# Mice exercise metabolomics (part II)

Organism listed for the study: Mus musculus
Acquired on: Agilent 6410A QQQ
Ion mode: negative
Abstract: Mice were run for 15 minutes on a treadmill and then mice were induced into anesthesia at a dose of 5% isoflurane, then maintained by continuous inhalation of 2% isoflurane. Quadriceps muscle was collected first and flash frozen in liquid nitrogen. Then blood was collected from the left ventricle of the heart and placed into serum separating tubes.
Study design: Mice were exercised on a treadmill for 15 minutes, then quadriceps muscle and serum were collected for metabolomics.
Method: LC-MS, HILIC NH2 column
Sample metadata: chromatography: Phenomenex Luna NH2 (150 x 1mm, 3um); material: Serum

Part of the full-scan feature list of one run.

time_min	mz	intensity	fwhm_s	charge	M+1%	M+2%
7.05	154.948	1.6e3	88	-	-	-
7.05	417.075	1.4e3	99	-	-	-
7.07	155.004	9.7e2	9	-	-	-
7.09	542.140	1.0e3	60	-	-	-
7.09	327.031	9.6e2	29	-	-	-
7.10	227.202	1.4e3	103	-	-	-
7.12	357.072	2.5e3	8	-	-	-
7.12	199.979	1.5e3	13	-	-	-
7.12	256.193	1.2e3	7	-	-	-
7.12	180.991	1.1e3	26	-	-	-
7.12	375.198	8.8e2	13	-	-	-
7.14	359.070	9.7e2	11	-	-	-
7.17	325.031	1.8e3	12	-	-	-
7.17	410.153	1.3e3	11	-	-	-
7.17	374.173	1.2e3	11	-	-	-
7.19	227.199	9.7e2	10	-	-	-
7.20	177.042	1.3e3	14	-	-	-
7.20	145.094	9.8e2	7	-	-	-
7.22	185.015	1.2e3	9	-	-	-
7.22	171.104	1.2e3	11	-	-	-
7.22	330.981	8.8e2	31	-	-	-
7.25	172.099	3.0e3	10	-	-	-
7.25	237.092	1.4e3	19	-	-	-
7.25	160.842	9.3e2	45	-	-	-
7.25	330.977	8.8e2	19	-	-	-
7.25	149.060	8.3e2	8	-	-	-
7.27	145.091	8.2e2	12	-	-	-
7.27	286.104	8.2e2	26	-	-	-
7.27	149.058	8.1e2	8	-	-	-
7.29	417.071	1.2e3	20	1	38	-
7.32	388.133	8.2e2	23	-	-	-
7.32	329.096	8.2e2	4	-	-	-
7.34	131.072	2.6e3	15	-	-	-
7.34	210.933	1.4e3	35	-	-	-
7.34	271.087	1.3e3	21	-	-	-
7.34	199.805	1.0e3	109	-	-	-
7.37	484.118	8.8e2	8	-	-	-
7.37	211.062	8.0e2	9	-	-	-
7.39	141.016	1.7e3	26	-	-	-
7.39	326.029	1.1e3	16	-	-	-
7.39	227.140	1.1e3	17	-	-	-
7.39	201.148	9.4e2	13	-	-	-
7.42	227.200	1.2e3	35	-	-	-
7.44	597.097	1.6e3	47	-	-	-
7.44	280.984	1.1e3	47	-	-	-
7.44	262.063	1.1e3	29	-	-	-
7.44	288.065	1.0e3	12	-	-	-
7.47	171.103	3.7e3	16	1	21	-
7.47	171.134	2.3e3	8	-	-	-
7.47	230.985	1.3e3	22	-	-	-
7.47	276.049	1.1e3	10	-	-	-
7.47	145.096	8.3e2	31	-	-	-
7.49	171.138	2.1e3	100	-	-	-
7.49	197.808	2.0e3	97	-	-	-
7.49	199.169	9.8e2	56	-	-	-
7.50	274.050	2.1e3	10	-	-	-
7.50	258.922	9.6e2	36	-	-	-
7.52	225.149	8.6e2	9	-	-	-
7.52	265.143	8.5e2	14	-	-	-
7.54	194.052	1.6e3	14	-	-	-
7.54	482.119	1.6e3	35	-	-	-
7.54	210.931	1.4e3	29	-	-	-
7.54	211.064	8.5e2	11	-	-	-
7.54	316.067	8.5e2	21	-	-	-
7.55	177.041	1.0e3	36	-	-	-
7.55	286.911	8.8e2	33	-	-	-
7.59	172.959	3.0e3	95	-	-	-
7.59	345.087	1.9e3	10	-	-	-
7.59	238.026	1.9e3	24	-	-	-
7.59	250.040	9.8e2	20	-	-	-
7.59	121.030	9.5e2	66	-	-	-
7.60	208.934	3.1e3	47	-	-	-
7.60	514.284	1.9e3	16	1	35	-
7.60	274.176	1.9e3	31	-	-	-
7.60	163.039	1.5e3	27	-	-	-
7.60	339.032	1.2e3	37	-	-	-
7.60	316.063	1.1e3	18	-	-	-
7.60	253.997	1.1e3	9	-	-	-
7.60	209.068	1.0e3	30	-	-	-
7.62	194.905	1.4e3	23	-	-	-
7.62	330.080	1.2e3	35	-	-	-
7.64	274.053	2.7e3	44	-	-	-
7.64	345.090	1.7e3	47	-	-	-
7.64	240.023	9.0e2	21	-	-	-
7.64	202.049	8.9e2	11	-	-	-
7.65	188.103	1.7e3	29	-	-	-
7.65	347.090	1.0e3	22	-	-	-
7.65	148.040	9.9e2	26	-	-	-
7.65	222.026	9.2e2	11	-	-	-
7.65	288.070	8.9e2	9	-	-	-
7.67	141.016	2.2e3	13	-	-	-
7.67	263.055	1.9e3	53	-	-	-
7.67	341.033	8.3e2	15	-	-	-
7.69	189.110	1.9e3	4	-	-	-
7.69	325.022	1.9e3	20	-	-	-
7.69	140.986	1.5e3	14	-	-	-
7.69	236.093	1.5e3	13	-	-	-
7.69	232.924	1.4e3	38	-	-	-
7.69	329.232	1.3e3	26	-	-	-
7.69	203.103	1.2e3	28	-	-	-
7.70	171.139	1.8e3	124	-	-	-
7.70	180.989	1.2e3	36	-	-	-
7.70	329.093	1.1e3	13	-	-	-
7.70	194.908	9.0e2	8	-	-	-
7.70	394.975	9.0e2	27	-	-	-
7.70	184.098	8.3e2	13	-	-	-
7.72	182.047	3.5e3	20	-	-	-
7.72	248.043	2.3e3	41	-	-	-
7.72	243.125	1.6e3	16	-	-	-
7.72	284.268	1.0e3	22	-	-	-
7.72	542.138	9.7e2	22	1	54	-
7.74	193.055	2.6e3	129	-	-	-
7.74	225.060	1.4e3	12	-	-	-
7.74	644.958	8.6e2	69	-	-	-
7.75	192.066	2.6e3	13	-	-	-
7.75	330.977	8.7e2	16	-	-	-
7.75	288.068	8.6e2	12	-	-	-
7.77	276.050	1.1e3	19	-	-	-
7.79	202.108	1.7e3	12	-	-	-
7.79	258.923	9.1e2	8	-	-	-
7.80	328.963	8.7e2	11	-	-	-
7.80	197.941	8.5e2	11	-	-	-
7.82	204.069	1.1e3	13	-	-	-
7.82	795.481	1.1e3	26	2	115	-
7.82	775.173	8.5e2	12	-	-	-
7.82	326.031	8.0e2	11	-	-	-
7.85	183.963	2.2e3	13	-	-	-
7.85	418.000	2.1e3	10	1	15	-
7.85	271.154	1.3e3	15	-	-	-
7.85	433.972	1.0e3	11	-	-	-
7.87	543.015	2.1e3	10	-	-	-
7.87	558.988	1.4e3	11	-	-	-
7.87	288.975	1.3e3	17	-	-	-
7.87	271.157	1.1e3	13	-	-	-
7.89	793.045	1.6e3	12	-	-	-
7.89	330.968	1.1e3	13	-	-	-
7.89	809.016	8.5e2	12	-	-	-
7.90	796.485	1.1e3	27	1	46	-
7.90	164.001	9.2e2	14	-	-	-
7.92	662.022	1.5e3	17	-	-	-
7.92	918.060	1.1e3	12	1	37	40
7.94	396.018	1.5e3	15	-	-	-
7.94	230.987	1.1e3	23	-	-	-
7.94	1043.074	9.7e2	11	1	37	-
7.95	136.892	1.1e3	39	-	-	-
7.97	193.053	1.8e3	11	-	-	-
7.97	630.173	1.7e3	47	-	-	-
7.97	789.033	1.5e3	17	-	-	-
7.99	1024.093	9.7e2	48	1	82	-
7.99	784.986	9.4e2	22	-	-	-
8.00	629.179	3.4e3	27	-	-	-
8.00	143.109	1.6e3	8	-	-	-
8.00	1003.204	1.5e3	4	-	-	-
8.00	900.076	8.4e2	55	-	-	-
8.02	914.049	1.3e3	18	-	-	-
8.02	913.053	8.7e2	13	-	-	-
8.04	1037.066	1.7e3	50	1	51	-
8.04	1074.606	1.0e3	38	-	-	-
8.05	1148.104	2.5e3	46	-	-	-
8.05	1162.079	1.3e3	22	1	42	-
8.05	1073.108	1.0e3	37	-	-	-
8.05	1144.104	1.0e3	36	-	-	-
8.05	784.484	8.1e2	22	-	-	-
8.07	228.161	2.5e3	7	-	-	-
8.07	1135.113	2.2e3	39	2	71	-
8.07	1147.109	1.8e3	48	-	-	-
8.07	774.054	1.2e3	14	-	-	-
8.09	1074.105	1.1e3	40	-	-	-
8.09	751.318	9.1e2	5	-	-	-
8.10	1198.123	1.7e3	39	2	162	-
8.12	758.470	1.5e3	21	2	114	-
8.12	1137.605	8.4e2	13	2	80	-
8.14	773.011	4.1e3	15	-	-	-
8.14	1137.114	1.7e3	39	1	39	-
8.14	880.073	1.4e3	7	-	-	-
8.15	206.011	9.0e2	51	-	-	-
8.19	375.038	2.6e3	36	-	-	-
8.19	939.601	1.0e3	13	-	-	-
8.20	879.091	2.6e3	33	1	58	-
8.20	759.477	2.4e3	17	2	77	-
8.20	1125.419	1.5e3	12	-	-	-
8.20	1130.120	1.2e3	28	-	-	-
8.22	1004.107	2.0e3	29	1	64	-
8.22	773.999	1.8e3	20	-	-	-
8.24	754.078	1.6e3	28	-	-	-
8.25	1000.608	3.2e3	24	1	53	22
8.25	938.600	3.0e3	26	-	-	-
8.25	1065.116	1.7e3	29	1	41	-
8.27	376.033	3.4e3	39	-	-	-
8.27	1065.621	1.0e3	28	2	69	-
8.29	628.061	3.0e3	34	-	-	-
8.29	253.018	1.4e3	17	-	-	-
8.29	80.964	9.9e2	19	-	-	-
8.29	81.953	9.3e2	19	-	-	-
8.30	627.064	4.0e3	35	-	-	-
8.30	875.592	3.5e3	26	-	-	-
8.30	106.981	1.2e3	30	-	-	-
8.30	774.498	9.9e2	30	-	-	-
8.32	939.100	1.6e3	26	1	30	-
8.32	746.469	1.3e3	18	2	110	-
8.32	1191.137	8.7e2	16	-	-	-
8.35	761.492	4.0e3	31	2	81	-
8.35	999.608	3.4e3	27	-	-	-
8.35	1129.123	2.1e3	30	-	-	-
8.35	121.029	1.9e3	11	-	-	-
8.35	128.006	1.7e3	25	-	-	-
8.35	190.055	1.5e3	10	-	-	-
8.37	1127.623	2.4e3	29	1	37	-
8.39	503.046	4.0e3	38	-	-	-
8.39	939.598	1.0e3	14	-	-	-
8.40	1073.606	1.7e3	37	-	-	-
8.42	253.017	1.0e3	7	-	-	-
8.44	773.029	2.4e3	5	-	-	-
8.45	173.118	2.4e3	10	-	-	-
8.45	762.498	1.8e3	37	1	41	-
8.45	772.055	1.8e3	12	-	-	-
8.47	1003.208	1.8e3	14	1	35	-
8.47	162.840	8.5e2	70	-	-	-
8.49	1197.623	2.4e3	37	-	-	-
8.49	1199.121	1.9e3	39	-	-	-
8.49	1072.607	1.7e3	41	-	-	-
8.49	214.144	1.7e3	9	-	-	-
8.49	1149.104	8.1e2	48	1	83	-
8.50	1039.063	9.3e2	53	-	-	-
8.50	177.041	8.1e2	11	-	-	-
8.52	721.462	1.6e3	25	2	97	-
8.52	1164.078	9.0e2	47	-	-	-
8.52	1041.048	8.5e2	40	-	-	-
8.54	1023.090	2.8e3	49	-	-	-
8.54	1022.093	2.1e3	50	-	-	-
8.54	119.975	1.6e3	29	-	-	-
8.54	168.015	1.1e3	9	-	-	-
8.55	773.053	3.4e3	20	-	-	-
8.55	648.046	1.2e3	31	-	-	-
8.55	899.077	9.7e2	25	-	-	-
8.57	912.051	2.9e3	24	1	24	-
8.57	74.025	1.4e3	20	-	-	-
8.57	789.033	1.3e3	25	1	31	-
8.60	537.006	3.9e3	28	-	-	-
8.60	227.198	1.2e3	7	-	-	-
8.62	787.035	3.2e3	23	1	28	-
8.62	539.137	2.1e3	24	1	26	44
8.62	256.236	1.2e3	12	-	-	-
8.64	772.050	2.4e3	13	-	-	-
8.64	763.001	1.5e3	30	-	-	-
8.64	208.070	1.2e3	18	-	-	-
8.64	199.170	9.3e2	32	-	-	-
8.64	180.986	8.0e2	10	-	-	-
8.65	722.468	2.3e3	27	2	84	-
8.65	272.006	2.1e3	34	-	-	-
8.65	1043.074	8.8e2	22	-	-	-
8.65	469.101	8.4e2	28	-	-	-
8.67	299.103	2.0e3	27	-	-	-
8.67	793.043	1.4e3	22	-	-	-
8.67	195.809	1.3e3	12	-	-	-
8.69	539.003	1.3e3	25	-	-	-
8.69	538.009	8.1e2	25	-	-	-
8.72	130.993	1.4e3	19	-	-	-
8.72	154.001	8.1e2	12	-	-	-
8.74	522.034	1.9e3	26	-	-	-
8.74	396.018	1.6e3	26	-	-	-
8.74	918.059	1.1e3	22	-	-	-
8.74	709.963	9.5e2	22	-	-	-
8.75	183.961	9.1e2	16	-	-	-
8.77	558.988	1.3e3	27	-	-	-
8.77	809.019	9.7e2	22	-	-	-
8.79	543.015	1.9e3	24	-	-	-
8.79	197.809	1.8e3	8	-	-	-
8.79	230.986	1.3e3	31	-	-	-
8.79	709.460	8.3e2	25	-	-	-
8.80	273.001	3.1e3	34	-	-	-
8.80	279.232	9.4e2	28	-	-	-
8.80	313.111	9.3e2	8	-	-	-
8.82	208.071	1.1e3	11	-	-	-
8.85	109.042	2.0e3	20	-	-	-
8.85	751.505	9.4e2	36	-	-	-
8.87	308.034	1.4e3	21	-	-	-
8.87	288.975	1.2e3	35	-	-	-
8.89	418.001	2.0e3	24	-	-	-
8.89	433.975	1.0e3	27	-	-	-
8.89	705.989	8.5e2	66	-	-	-
8.90	205.021	1.0e3	10	-	-	-
8.92	167.044	2.1e3	24	-	-	-
8.92	280.984	1.2e3	46	-	-	-
8.95	313.117	1.6e3	17	-	-	-
8.97	738.499	4.0e3	37	1	37	-
8.97	710.971	3.5e3	25	-	-	-
8.99	187.100	2.1e3	23	-	-	-
8.99	218.995	8.7e2	26	-	-	-
9.00	697.966	1.4e3	20	-	-	-
9.00	330.978	1.2e3	37	-	-	-
9.00	227.202	1.2e3	77	-	-	-
9.02	183.964	1.8e3	39	-	-	-
9.02	299.107	1.4e3	25	-	-	-
9.02	751.003	1.0e3	21	-	-	-
9.02	199.170	8.7e2	65	-	-	-
9.04	159.104	2.9e3	15	-	-	-
9.05	297.112	3.1e3	21	-	-	-
9.05	230.987	1.2e3	27	-	-	-
9.05	125.097	1.2e3	26	-	-	-
9.07	739.002	2.8e3	39	1	29	-
9.09	697.464	1.5e3	27	-	-	-
9.09	308.036	1.4e3	9	-	-	-
9.09	208.072	1.2e3	21	-	-	-
9.09	330.979	1.1e3	26	-	-	-
9.10	235.180	8.9e2	43	-	-	-
9.12	698.972	1.8e3	23	-	-	-
9.15	346.120	3.0e3	25	-	-	-
9.18	712.484	4.0e3	34	-	-	-
9.18	698.470	1.9e3	25	1	61	-
9.18	727.000	1.6e3	38	-	-	-
9.20	747.975	1.0e3	15	-	-	-
9.23	172.959	1.9e3	22	-	-	-
9.23	241.217	9.7e2	67	-	-	-
9.25	280.982	1.0e3	34	-	-	-
9.27	712.987	2.9e3	32	2	72	-
9.27	223.038	1.3e3	14	-	-	-
9.27	208.070	1.2e3	11	-	-	-
9.28	193.054	1.7e3	91	-	-	-
9.30	195.043	1.9e3	24	-	-	-
9.30	168.035	1.5e3	20	-	-	-
9.30	154.948	9.7e2	56	-	-	-
9.33	130.993	1.5e3	50	-	-	-
9.33	334.148	9.6e2	13	-	-	-
9.35	187.105	1.2e3	14	-	-	-
9.35	284.267	9.7e2	41	-	-	-
9.35	227.201	9.3e2	34	-	-	-
9.35	316.062	8.8e2	6	-	-	-
9.35	281.249	8.0e2	68	-	-	-
9.37	223.042	1.4e3	11	-	-	-
9.38	271.093	8.3e2	6	-	-	-
9.40	325.024	1.4e3	11	-	-	-
9.40	616.364	1.3e3	15	2	68	-
9.40	347.092	1.1e3	6	-	-	-
9.42	271.156	1.0e3	30	-	-	-
9.43	250.043	1.4e3	29	-	-	-
9.43	417.074	1.3e3	37	-	-	-
9.43	235.042	1.1e3	18	-	-	-
9.43	208.073	1.1e3	12	-	-	-
9.43	230.989	1.0e3	8	-	-	-
9.43	161.996	9.7e2	20	-	-	-
9.45	197.808	2.2e3	67	-	-	-
9.45	325.028	1.5e3	6	-	-	-
9.45	329.097	1.1e3	16	-	-	-
9.45	160.843	1.1e3	17	-	-	-
9.45	262.059	1.0e3	20	-	-	-
9.45	325.101	8.4e2	18	-	-	-
9.48	345.090	2.2e3	33	-	-	-
9.48	339.036	1.8e3	34	-	-	-
9.48	321.131	1.1e3	19	-	-	-
9.48	288.069	9.8e2	13	-	-	-
9.48	341.034	9.5e2	31	-	-	-
9.48	297.031	8.0e2	7	-	-	-
9.50	182.010	1.6e3	22	-	-	-
9.52	134.895	3.2e3	88	-	-	-
9.52	316.065	1.4e3	23	-	-	-
9.53	274.053	2.9e3	30	1	19	41
9.53	388.129	1.1e3	8	-	-	-
9.55	330.080	2.0e3	18	-	-	-
9.55	146.063	1.5e3	15	-	-	-
9.55	160.840	1.4e3	8	-	-	-
9.55	251.036	8.9e2	15	-	-	-
9.57	263.054	2.6e3	30	-	-	-
9.57	331.105	1.5e3	29	-	-	-
9.57	265.148	1.0e3	54	-	-	-
9.57	326.027	8.3e2	32	-	-	-
9.57	365.032	8.3e2	10	-	-	-
9.58	389.123	1.0e3	27	-	-	-
9.60	592.362	2.1e3	9	2	59	-
9.60	1185.737	1.7e3	9	1	66	94
9.60	689.439	1.4e3	31	-	-	-
9.60	347.091	1.3e3	12	-	-	-
9.60	288.066	1.0e3	14	-	-	-
9.60	194.905	8.0e2	5	-	-	-
9.62	334.150	1.7e3	23	-	-	-
9.62	325.020	1.3e3	9	-	-	-
9.63	593.369	2.3e3	9	2	38	-
9.63	210.933	1.6e3	25	-	-	-
9.63	232.924	1.6e3	13	-	-	-
9.63	137.036	1.1e3	17	-	-	-
9.63	329.093	9.6e2	11	-	-	-
9.63	258.145	8.7e2	11	-	-	-
9.63	215.033	8.4e2	14	-	-	-
9.65	701.191	3.4e3	39	1	32	45
9.65	172.958	1.9e3	24	-	-	-
9.65	330.920	1.5e3	14	-	-	-
9.65	59.015	1.4e3	53	-	-	-
9.65	388.134	9.8e2	36	-	-	-
9.65	356.997	8.1e2	10	-	-	-
9.67	258.922	2.5e3	16	-	-	-
9.67	297.138	2.2e3	11	-	-	-
9.67	173.087	1.6e3	20	-	-	-
9.67	312.908	1.5e3	13	-	-	-
9.67	213.053	1.4e3	9	-	-	-
9.67	162.839	1.4e3	34	-	-	-
9.67	522.281	1.1e3	12	-	-	-
9.68	217.118	1.5e3	21	-	-	-
9.68	125.010	1.1e3	14	-	-	-
9.68	262.063	9.0e2	4	-	-	-
9.68	198.956	8.8e2	7	-	-	-
